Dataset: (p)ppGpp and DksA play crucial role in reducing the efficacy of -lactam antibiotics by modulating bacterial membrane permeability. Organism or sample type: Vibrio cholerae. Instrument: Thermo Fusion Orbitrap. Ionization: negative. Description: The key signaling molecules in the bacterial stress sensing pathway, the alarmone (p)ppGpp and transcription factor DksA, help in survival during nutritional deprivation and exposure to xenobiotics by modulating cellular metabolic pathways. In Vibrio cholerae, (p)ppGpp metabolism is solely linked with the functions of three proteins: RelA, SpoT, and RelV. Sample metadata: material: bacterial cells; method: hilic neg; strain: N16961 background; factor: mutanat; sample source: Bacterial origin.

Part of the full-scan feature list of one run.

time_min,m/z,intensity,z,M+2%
0.64,378.7969,6.4e3,-,-
0.70,482.8079,5.6e3,-,-
0.70,490.5911,5.1e3,-,-
0.73,120.9287,9.0e3,-,-
0.73,459.0426,6.4e3,-,-
0.73,136.8630,5.6e3,-,-
0.73,600.4753,5.2e3,-,-
0.73,113.0606,5.2e3,-,-
0.76,190.8611,6.4e3,-,-
0.76,361.7133,5.7e3,-,-
0.79,194.9059,1.4e4,-,-
0.79,171.9468,5.4e3,-,-
0.79,159.9652,5.3e3,-,-
0.79,212.9209,5.1e3,-,-
0.79,304.8562,5.0e3,-,-
0.82,298.1013,4.8e4,-,-
0.82,561.2332,4.7e4,-,-
0.82,299.0997,3.6e4,2,-
0.82,117.9285,2.7e4,-,-
0.82,527.2720,2.7e4,-,-
0.82,281.1208,2.5e4,-,-
0.82,115.9205,2.0e4,-,-
0.82,100.9334,7.3e3,-,-
0.82,118.9267,7.2e3,-,-
0.82,177.9030,7.0e3,-,-
0.85,257.8193,3.3e4,-,-
0.85,114.9339,1.5e4,-,-
0.85,169.8771,7.0e3,-,-
0.88,489.2776,3.7e4,-,-
0.88,415.1298,3.5e4,-,-
0.88,255.8222,3.4e4,-,-
0.88,381.2468,2.9e4,-,-
0.88,391.1564,2.0e4,-,-
0.88,259.8165,1.4e4,-,-
0.88,433.2151,1.2e4,-,-
0.88,501.3142,5.6e3,-,-
0.91,199.8050,5.3e4,-,-
0.91,266.1480,5.0e4,-,-
0.91,349.1091,3.9e4,-,-
0.91,367.2312,3.8e4,-,-
0.91,425.2581,3.7e4,-,-
0.91,659.4660,3.4e4,-,-
0.91,279.1638,3.1e4,-,-
0.91,395.1299,2.6e4,-,-
0.91,385.1015,2.0e4,-,-
0.91,471.2671,1.6e4,-,-
0.91,657.4496,9.8e3,-,-
0.94,441.2527,5.4e4,-,-
0.94,323.1690,4.4e4,-,-
0.97,162.9823,4.8e4,-,-
0.97,733.5035,4.4e4,-,-
0.97,367.2856,2.1e4,-,-
1.00,793.4201,3.6e4,-,-
1.03,327.2542,5.4e4,-,-
1.06,671.4660,4.6e4,-,-
1.06,431.3376,4.1e4,-,-
1.06,165.0192,3.9e4,-,-
1.06,277.1663,2.3e4,-,-
1.09,329.1657,5.3e4,-,-
1.09,221.1548,4.2e4,-,-
1.09,117.9285,3.9e4,-,-
1.09,599.4894,3.4e4,-,-
1.09,367.1893,3.3e4,-,-
1.09,315.2542,2.8e4,-,-
1.12,323.2225,5.4e4,-,-
1.12,347.2439,5.2e4,-,-
1.12,683.4170,4.2e4,-,-
1.12,559.2911,3.8e4,-,-
1.12,166.0508,2.8e4,-,-
1.12,224.0280,2.4e4,-,-
1.12,225.0251,1.6e4,-,-
1.14,395.2441,5.4e4,-,-
1.14,270.2078,4.3e4,-,-
1.14,575.2863,3.5e4,-,-
1.14,565.2199,2.9e4,-,-
1.17,523.3044,4.8e4,-,-
1.17,110.9578,4.2e4,-,-
1.17,166.0403,2.8e4,-,-
1.17,126.0170,2.6e4,-,-
1.17,225.1497,2.4e4,-,-
1.17,169.0869,2.2e4,-,-
1.17,531.2597,1.5e4,-,-
1.17,283.1916,1.4e4,-,-
1.20,199.8049,5.4e4,-,-
1.20,547.2550,4.9e4,-,-
1.20,445.1869,4.7e4,-,-
1.20,182.0458,3.8e4,-,-
1.20,481.1636,2.4e4,-,-
1.20,132.9000,2.0e4,-,-
1.20,155.1076,1.2e4,-,-
1.20,315.1451,1.0e4,-,-
1.23,135.8946,4.8e4,-,-
1.23,505.2081,4.5e4,-,-
1.23,118.9306,4.3e4,-,-
1.23,187.1339,4.3e4,-,-
1.23,844.5179,4.1e4,-,-
1.23,567.2350,3.2e4,-,-
1.23,285.2072,3.2e4,-,-
1.23,155.0712,2.9e4,-,-
1.23,185.0818,2.8e4,-,-
